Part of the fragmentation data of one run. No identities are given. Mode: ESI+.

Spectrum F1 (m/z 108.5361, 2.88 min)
<mz_array>77.9993 87.0093 92.0524 95.0309 96.0122 97.0257 98.0273 106.0348</mz_array>
<intensity_array>78.8 81.2 83.7 96.2 77.5 100.0 75.0 85.0</intensity_array>

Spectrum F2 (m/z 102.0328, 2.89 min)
<mz_array>79.0164 84.9621 87.9838 88.0223 91.0283 97.0284 100.0324</mz_array>
<intensity_array>62.5 10.7 10.7 100.0 16.5 19.5 11.9</intensity_array>

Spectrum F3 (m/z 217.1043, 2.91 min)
<mz_array>87.0427 133.9631 144.0003 155.1099 158.0805 158.9216 158.9667 162.0346 162.0548 169.9854 170.1643 171.0655 175.0988 176.9399 176.9611 177.0510 177.9782 185.0656 194.9434 195.0334 195.9451 196.0982 198.0548 198.1191 201.1107 202.0366 217.1054</mz_array>
<intensity_array>20.1 11.4 15.4 7.7 21.1 10.4 12.4 9.4 19.1 2.3 14.4 20.1 22.4 4.0 12.4 10.0 9.0 20.4 23.7 17.7 10.0 17.4 16.4 11.0 13.7 7.4 100.0</intensity_array>

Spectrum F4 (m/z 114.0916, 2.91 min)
<mz_array>113.1100 113.9637 114.0550 114.0912</mz_array>
<intensity_array>12.1 12.9 8.0 100.0</intensity_array>

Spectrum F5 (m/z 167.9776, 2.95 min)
<mz_array>84.0419 84.9599 97.9724 102.9681 116.9654 125.9866 130.9656 139.9843 144.9631 149.9367 149.9697 151.0953 156.0350 158.0082 167.9763</mz_array>
<intensity_array>12.3 44.8 22.4 14.9 9.7 39.6 16.8 23.1 17.5 11.9 49.6 30.2 19.0 16.4 100.0</intensity_array>

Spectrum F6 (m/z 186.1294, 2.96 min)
<mz_array>87.0465 97.9724 99.0577 123.0790 123.1187 127.0903 140.9840 143.9634 144.0028 145.1048 146.1076 159.9686 162.0018 162.0929 163.0004 163.0181 163.1140 163.9486 164.1156 166.9791 168.0702 171.1020 174.0167 181.1261</mz_array>
<intensity_array>60.0 24.8 42.4 30.4 44.0 34.4 40.0 36.8 36.8 100.0 44.0 34.4 30.4 26.4 37.6 31.2 73.6 60.0 36.8 32.0 29.6 32.0 23.2 40.0</intensity_array>

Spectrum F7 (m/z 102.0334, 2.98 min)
<mz_array>79.0173 80.0104 82.0237 88.0226 91.0272 97.0291 100.0298</mz_array>
<intensity_array>32.6 18.0 22.8 100.0 19.0 26.9 17.4</intensity_array>

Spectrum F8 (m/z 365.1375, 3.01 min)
<mz_array>149.0275 149.1319 159.0713 160.0691 172.0995 174.8727 178.0790 180.1465 202.1045 205.0803 251.0976 257.8370 262.2003 278.9061 284.7939 295.8746 297.2270 299.6828 321.1525 321.2166 324.9116 337.9558 338.8812 363.0811 365.1365</mz_array>
<intensity_array>18.0 26.2 24.0 25.1 22.9 8.2 31.7 25.1 22.4 19.1 18.6 29.0 31.2 21.9 15.3 10.9 29.5 42.6 29.5 24.6 19.7 9.3 25.7 22.4 100.0</intensity_array>

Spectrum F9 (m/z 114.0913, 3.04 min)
<mz_array>103.9468 114.0933</mz_array>
<intensity_array>9.3 100.0</intensity_array>

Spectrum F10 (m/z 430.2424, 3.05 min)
<mz_array>126.0211 159.0633 185.1174 186.1119 187.1134 203.0354 213.1183 215.0966 241.0709 243.0723 258.9651 268.1177 269.1187 301.0404 315.0781 329.1830 340.9302 343.1069 343.1805 343.9655 371.1071 373.9160 389.2050 393.0466 394.7236 406.2418 406.8231 428.1938</mz_array>
<intensity_array>37.3 100.0 43.3 68.7 33.3 30.7 30.0 40.0 46.7 40.0 42.0 80.0 29.3 34.0 35.3 32.0 41.3 43.3 40.0 27.3 28.7 32.7 30.7 36.7 28.0 34.0 34.7 32.0</intensity_array>

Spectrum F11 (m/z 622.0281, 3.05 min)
<mz_array>225.9579 240.9320 290.9263 291.2418 299.9789 305.3122 319.8106 331.9484 333.9436 350.9326 355.6787 359.1970 415.9702 451.4794 457.3110 468.9703 473.1213 475.5072 498.0081 500.7850 504.3998 523.4872 536.3339 540.0051 540.0118 594.1675 598.5129 622.0274</mz_array>
<intensity_array>31.0 40.0 25.8 56.8 32.9 31.6 28.4 29.0 32.9 26.4 30.3 36.1 32.3 47.1 28.4 34.2 30.3 32.3 45.8 25.8 25.2 30.3 33.5 31.0 28.4 25.8 25.8 100.0</intensity_array>

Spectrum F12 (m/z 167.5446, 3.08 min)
<mz_array>84.9607 98.9737 116.9652 121.9696 125.9845 126.9601 127.9904 136.9575 138.9913 141.0286 143.9931 144.9560 145.0638 146.0280 148.9739 149.9388 149.9666 151.0974 154.9884 159.0643</mz_array>
<intensity_array>100.0 31.3 44.6 48.2 53.6 55.4 42.0 35.7 37.5 17.0 26.8 66.9 25.9 52.7 43.8 32.1 96.4 38.4 49.1 42.9</intensity_array>

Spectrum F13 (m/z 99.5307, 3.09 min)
<mz_array>80.9681</mz_array>
<intensity_array>100.0</intensity_array>

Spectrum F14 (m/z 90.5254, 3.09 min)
<mz_array>79.0151 79.0546 85.5190 88.0217 90.5251</mz_array>
<intensity_array>72.1 16.3 36.7 100.0 38.8</intensity_array>

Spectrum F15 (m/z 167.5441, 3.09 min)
<mz_array>84.0545 84.9599 88.9262 102.9760 105.9611 116.9630 125.9830 126.9869 135.0258 136.9455 140.9790 143.9946 144.9587 149.9654 152.0373 165.9809</mz_array>
<intensity_array>45.2 78.5 35.5 47.3 48.4 66.7 62.4 88.2 73.1 41.9 63.4 100.0 97.8 36.6 51.6 30.1</intensity_array>

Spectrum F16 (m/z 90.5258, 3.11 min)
<mz_array>79.0168 88.0221</mz_array>
<intensity_array>43.8 100.0</intensity_array>

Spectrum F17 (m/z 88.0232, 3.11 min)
<mz_array>86.0069</mz_array>
<intensity_array>100.0</intensity_array>

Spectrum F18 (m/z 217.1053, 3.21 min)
<mz_array>95.8993 95.9129 105.0299 134.9589 142.0291 149.0103 158.9315 158.9766 159.0970 159.9331 160.0136 171.9897 173.0971 177.0006 183.1017 191.0060 204.9918 205.0146 206.9607 217.1049</mz_array>
<intensity_array>21.6 4.5 15.6 18.6 17.1 11.5 21.9 19.0 8.2 19.7 4.5 5.2 14.9 18.6 18.2 22.3 9.7 4.8 20.8 100.0</intensity_array>

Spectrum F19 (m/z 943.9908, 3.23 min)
<mz_array>308.9320 315.0636 337.1007 338.0943 385.1985 404.0963 449.1247 450.7822 483.7753 525.7408 571.2654 584.1245 632.0043 654.9050 661.9350 676.4540 679.7467 762.2797 781.0018 792.5064 801.5939 808.8943 810.9766 812.9538 827.1932 933.6628 940.4061 943.9952</mz_array>
<intensity_array>12.9 21.8 20.6 14.9 15.7 14.9 12.1 11.3 11.7 16.5 19.4 25.0 12.1 21.0 14.1 15.3 16.5 19.8 21.0 22.6 10.9 10.9 15.7 20.2 13.3 14.9 12.1 100.0</intensity_array>

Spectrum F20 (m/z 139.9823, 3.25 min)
<mz_array>82.0252 95.0697 98.9705 99.9779 100.0375 111.9625 115.9418 116.9639 117.0427 121.9784 128.0490 139.9788</mz_array>
<intensity_array>50.0 6.9 63.8 44.8 44.8 37.9 43.1 44.0 61.2 56.9 50.9 100.0</intensity_array>

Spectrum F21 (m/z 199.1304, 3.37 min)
<mz_array>97.9919 106.9911 115.9826 126.0947 128.9505 140.1047 140.9602 141.1373 143.8238 144.0026 151.9787 154.0963 156.1417 156.1665 158.9817 159.9935 174.9777 176.9769 179.0087 183.1495 183.1717 199.1310</mz_array>
<intensity_array>11.5 13.4 3.8 5.5 13.7 10.1 12.8 1.4 12.0 7.4 9.6 7.4 11.2 20.5 13.4 16.1 15.0 15.3 10.4 15.6 4.9 100.0</intensity_array>

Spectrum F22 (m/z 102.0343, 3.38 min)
<mz_array>79.0175 87.9558 88.0233 88.0808 91.0214 97.0279 100.0304</mz_array>
<intensity_array>100.0 8.1 93.2 19.4 18.1 31.7 36.3</intensity_array>

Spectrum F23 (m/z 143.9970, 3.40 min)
<mz_array>97.1065 104.0159 122.0198 124.9567 125.0990 125.9878 131.9596 143.9975</mz_array>
<intensity_array>48.0 55.9 37.0 46.5 24.4 31.5 42.5 100.0</intensity_array>

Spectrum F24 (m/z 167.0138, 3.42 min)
<mz_array>84.9608 93.0702 95.0873 98.9549 114.9700 116.9740 124.0867 125.9949 126.0123 126.9581 138.9869 139.9778 141.9796 143.0049 143.9978 144.9641 145.9899 149.0858 151.9950 155.1943 160.9962 161.1274</mz_array>
<intensity_array>37.5 34.9 28.9 30.9 28.9 44.7 25.0 39.5 44.7 28.3 44.1 28.9 30.9 30.2 100.0 37.5 35.5 40.8 28.3 28.3 42.8 31.6</intensity_array>

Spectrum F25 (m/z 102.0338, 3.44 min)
<mz_array>75.0135 79.0188 88.0227 89.0257 97.0282 100.0296</mz_array>
<intensity_array>34.0 48.2 100.0 24.3 55.0 17.8</intensity_array>

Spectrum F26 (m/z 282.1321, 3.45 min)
<mz_array>101.0583 102.0541 123.1120 142.9715 143.0166 178.1241 185.1278 186.1172 203.0042 208.0922 215.0032 221.1452 223.1039 230.1372 239.0501 241.1017 243.0319 257.0585 257.9008 259.2147</mz_array>
<intensity_array>90.5 41.7 35.4 32.3 41.7 27.6 43.3 100.0 25.2 44.9 36.2 36.2 30.7 36.2 34.6 27.6 18.9 38.6 26.8 41.7</intensity_array>

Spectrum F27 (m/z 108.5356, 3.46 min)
<mz_array>87.0050 90.9587 96.0071 97.9912 98.0095 106.9662 107.0176</mz_array>
<intensity_array>85.9 59.4 82.8 51.6 100.0 62.5 90.6</intensity_array>

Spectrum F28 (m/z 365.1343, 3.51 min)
<mz_array>108.0772 124.0797 158.0600 164.2101 194.8938 195.1215 221.1326 244.0953 247.9623 255.9177 263.0563 271.9922 282.0882 300.0672 307.9395 321.3044 331.2085 333.2487 342.9767 343.0392 349.0269 349.2015 352.3965 365.1365</mz_array>
<intensity_array>49.6 25.6 24.8 4.0 22.4 31.2 37.6 37.6 60.0 50.4 51.2 35.2 47.2 26.4 31.2 25.6 35.2 21.6 23.2 36.8 12.0 36.0 12.8 100.0</intensity_array>

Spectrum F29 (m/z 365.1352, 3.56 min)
<mz_array>140.9953 154.8101 193.1383 201.1102 202.1152 204.0816 205.0826 212.0712 214.0155 224.1082 239.9510 247.0992 266.9696 278.0592 295.8737 301.8956 308.0864 309.1482 310.9371 328.1044 329.0847 349.1870 361.0220 363.1936 365.1365</mz_array>
<intensity_array>28.6 3.8 45.1 23.3 30.1 39.8 40.6 45.9 36.1 21.8 38.4 28.6 16.5 21.1 10.5 3.8 42.1 3.8 15.8 25.6 33.1 27.8 6.0 27.8 100.0</intensity_array>

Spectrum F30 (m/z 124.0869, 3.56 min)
<mz_array>100.0294 100.9921 124.0870</mz_array>
<intensity_array>27.1 18.7 100.0</intensity_array>

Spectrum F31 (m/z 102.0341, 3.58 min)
<mz_array>79.0176 79.0810 82.0306 84.9554 88.0231 88.0851 90.9359 91.0269 96.9533 97.0290 100.0314 102.0338</mz_array>
<intensity_array>91.5 4.1 14.8 10.4 100.0 9.5 5.0 15.8 21.4 54.9 15.5 12.0</intensity_array>

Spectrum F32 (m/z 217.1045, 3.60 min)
<mz_array>101.0601 135.9305 147.0483 159.0064 161.0083 173.0784 177.9804 188.9094 195.0495 196.8111 198.0095 204.0532 204.9972 212.9552 217.1021</mz_array>
<intensity_array>35.5 40.6 27.1 20.6 22.6 31.0 9.0 29.7 16.1 3.2 29.0 23.2 43.2 27.1 100.0</intensity_array>

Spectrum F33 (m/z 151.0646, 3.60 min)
<mz_array>100.9442 110.0082 119.0449 128.0172 128.0488 132.0710 133.9673 140.0531</mz_array>
<intensity_array>43.1 35.3 42.2 100.0 56.9 17.7 29.4 54.9</intensity_array>

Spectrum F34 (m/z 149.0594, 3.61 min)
<mz_array>80.9931 97.0062 104.0094 105.0318 107.0052 109.0635 130.9652 131.9294 134.0571 137.0408 139.9844 146.9856 149.0612</mz_array>
<intensity_array>46.9 47.9 55.1 51.0 49.0 49.0 55.1 51.0 64.3 73.5 38.8 62.3 100.0</intensity_array>

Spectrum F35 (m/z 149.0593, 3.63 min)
<mz_array>80.9914 90.9018 127.0070 129.0542 131.9729 138.0972 140.0574 149.0629</mz_array>
<intensity_array>29.8 37.7 16.7 40.4 34.2 14.9 15.8 100.0</intensity_array>

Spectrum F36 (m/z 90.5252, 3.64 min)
<mz_array>79.0173 87.0018 88.0232 89.0162</mz_array>
<intensity_array>100.0 25.5 65.7 10.8</intensity_array>

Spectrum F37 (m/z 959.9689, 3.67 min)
<mz_array>172.1020 278.9590 328.0367 366.1407 403.2097 404.8042 425.1054 440.9755 441.1384 441.1801 445.8949 483.7712 503.1723 525.1395 568.9159 611.3339 648.8798 666.5060 716.2236 729.8024 836.6786 842.1220 843.9808 844.6972 870.9880 881.6644 922.0295 959.9703</mz_array>
<intensity_array>51.2 28.7 44.2 29.5 34.9 29.5 28.7 30.2 35.7 32.6 31.8 38.8 31.0 38.8 32.6 45.7 30.2 37.2 43.4 37.2 30.2 29.5 34.9 32.6 38.0 38.8 33.3 100.0</intensity_array>

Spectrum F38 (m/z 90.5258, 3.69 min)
<mz_array>78.9804 79.0169 87.0037 88.0241</mz_array>
<intensity_array>19.4 50.6 12.6 100.0</intensity_array>

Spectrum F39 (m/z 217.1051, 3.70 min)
<mz_array>89.9566 105.1339 106.0389 130.9677 134.0551 142.9880 143.9907 149.0540 158.9716 161.0641 171.0914 176.8367 176.9054 176.9345 194.9388 194.9999 196.1037 217.1070</mz_array>
<intensity_array>25.5 2.1 20.4 12.8 19.6 17.0 17.9 9.8 18.3 36.6 8.1 15.7 11.9 9.4 16.2 17.9 24.3 100.0</intensity_array>

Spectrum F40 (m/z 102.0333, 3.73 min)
<mz_array>79.0182 84.9602 88.0234 89.0200 90.0207 102.0299</mz_array>
<intensity_array>55.2 13.3 100.0 23.2 15.2 10.2</intensity_array>

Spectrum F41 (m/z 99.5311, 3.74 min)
<mz_array>88.0242 97.0262</mz_array>
<intensity_array>100.0 43.3</intensity_array>

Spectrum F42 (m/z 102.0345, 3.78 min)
<mz_array>79.0180 84.9630 88.0221 97.0281 97.0496 100.0308</mz_array>
<intensity_array>42.8 10.5 100.0 25.9 11.6 12.4</intensity_array>

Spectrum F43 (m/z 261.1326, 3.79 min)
<mz_array>80.9468 97.9074 141.0524 142.9145 164.9250 187.1243 188.0938 190.1197 198.0017 201.0065 201.0685 203.0383 220.0616 222.0006 228.9595 252.1194 256.0524 259.1220 261.1290</mz_array>
<intensity_array>26.3 2.6 34.0 25.3 7.2 7.2 9.8 20.6 20.6 20.1 22.7 19.1 6.7 16.0 27.3 39.2 18.0 22.2 100.0</intensity_array>

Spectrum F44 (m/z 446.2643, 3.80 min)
<mz_array>87.0465 89.0595 164.1115 177.1146 187.0019 201.0206 272.8268 275.9258 276.1603 300.9301 303.1311 303.8550 341.2350 344.0652 347.1403 350.8880 353.8962 361.3405 377.1679 380.8915 381.8933 387.2034 397.0418 403.9730 404.0129 415.8068 416.0906 425.1303</mz_array>
<intensity_array>68.5 100.0 32.4 52.2 53.2 60.4 31.5 36.0 27.9 38.7 43.2 48.7 48.7 28.8 51.4 39.6 56.7 31.5 53.2 29.7 48.7 35.1 34.2 36.9 36.0 50.4 39.6 36.9</intensity_array>

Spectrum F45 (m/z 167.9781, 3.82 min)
<mz_array>84.9606 106.9768 110.0127 125.0877 125.9887 126.0435 127.9614 140.9485 143.9956 144.9778 146.0307 147.0536 147.1669 149.9679 152.0695 162.0068 167.9766</mz_array>
<intensity_array>77.6 31.5 39.9 18.2 100.0 25.9 38.5 30.8 42.7 39.2 37.1 35.0 16.8 37.8 23.1 31.5 37.1</intensity_array>

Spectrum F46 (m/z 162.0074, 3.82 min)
<mz_array>119.0431 121.9720 125.9609 125.9902 132.9709 137.0552 138.9845 139.9827 140.0177 140.9722 140.9887 143.9990 144.0744 149.0493 149.0671 149.9902 159.0119</mz_array>
<intensity_array>29.0 24.1 37.0 43.8 13.0 43.2 19.8 93.8 34.6 27.1 16.7 35.8 8.0 46.9 100.0 38.9 27.8</intensity_array>

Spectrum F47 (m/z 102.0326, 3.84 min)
<mz_array>79.0168 79.0672 84.9631 87.9803 88.0239 92.0679 97.0259</mz_array>
<intensity_array>100.0 10.0 13.0 14.8 80.0 10.9 23.9</intensity_array>

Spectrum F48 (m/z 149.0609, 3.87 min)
<mz_array>94.0646 105.9615 117.9979 125.9545 130.0097 131.0523 132.0025 149.0612</mz_array>
<intensity_array>13.8 28.3 47.6 40.0 29.7 24.8 31.0 100.0</intensity_array>

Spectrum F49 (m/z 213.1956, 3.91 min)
<mz_array>98.9866 126.9807 139.1465 143.9935 167.0128 170.0973 170.9827 180.0801 182.9570 182.9758 183.0404 195.1171 211.0601</mz_array>
<intensity_array>53.5 97.2 63.4 63.4 59.2 67.6 45.1 63.4 100.0 91.5 77.5 49.3 47.9</intensity_array>

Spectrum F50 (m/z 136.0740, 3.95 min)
<mz_array>75.0379 108.0283 124.0495 136.0742</mz_array>
<intensity_array>43.5 36.2 35.5 100.0</intensity_array>

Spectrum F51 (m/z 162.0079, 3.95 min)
<mz_array>86.0036 97.9863 101.0326 105.0323 110.0421 119.0433 122.0601 127.0928 137.0544 138.9778 139.9820 142.8459 143.0028 143.9935 151.0672 160.0688 162.0068</mz_array>
<intensity_array>38.8 40.5 48.3 71.5 63.8 50.0 27.6 25.9 62.1 40.5 73.3 10.3 36.2 64.6 100.0 47.4 50.0</intensity_array>

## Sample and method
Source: Pan troglodytes
Mass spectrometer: maXis
Study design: Skin swabs from Hadza people and from chimpanzees, plus environmental items such as repellents, were profiled by untargeted LC-MS/MS. The design compares skin of different body sites and species against control blanks.
Preparation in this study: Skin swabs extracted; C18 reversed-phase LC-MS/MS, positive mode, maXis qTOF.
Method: C18 reversed-phase, positive mode, maXis
Material: skin swab
Data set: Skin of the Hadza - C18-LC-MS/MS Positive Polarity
